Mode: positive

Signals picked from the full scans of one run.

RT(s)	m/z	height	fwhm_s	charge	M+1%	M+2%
985	837.586	3.3e1	6	-	-	-
985	385.284	1.9e1	3	-	-	-
985	283.225	1.4e1	6	-	-	-
985	759.749	1.4e1	6	-	-	-
985	616.577	7.3e1	3	-	-	-
985	546.497	6.5e1	10	-	-	-
985	666.652	6.5e1	5	-	-	-
985	645.599	4.8e1	7	-	-	-
985	570.588	4.6e1	10	-	-	-
985	575.525	4.6e1	11	-	-	-
985	496.482	4.6e1	5	-	-	-
985	523.494	4.5e1	20	-	-	-
985	537.504	4.5e1	5	-	-	-
985	511.492	3.6e1	7	-	-	-
985	730.696	3.3e1	8	-	-	-
985	468.453	3.2e1	4	-	-	-
985	634.874	2.9e1	4	-	-	-
985	742.699	2.8e1	4	-	-	-
985	100.507	2.4e1	4	-	-	-
985	605.890	1.6e1	5	-	-	-
985	774.739	1.5e1	4	-	-	-
986	649.634	6.9e1	17	-	-	-
986	617.568	6.8e1	14	-	-	-
986	633.603	5.9e1	4	-	-	-
986	494.459	4.7e1	3	-	-	-
986	661.628	4.4e1	6	-	-	-
986	685.422	2.8e1	15	-	-	-
986	513.518	2.3e1	9	-	-	-
986	452.413	1.8e1	6	-	-	-
986	832.629	1.7e1	3	-	-	-
986	170.096	1.5e1	2	-	-	-
986	588.544	7.5e1	6	-	-	-
986	540.546	7.5e1	4	-	-	-
986	692.706	6.1e1	5	-	-	-
986	563.532	4.9e1	4	-	-	-
986	643.582	4.6e1	18	-	-	-
986	703.687	2.5e1	3	-	-	-
986	407.324	2.4e1	9	-	-	-
986	481.449	1.5e1	3	-	-	-
986	369.271	1.4e1	4	-	-	-
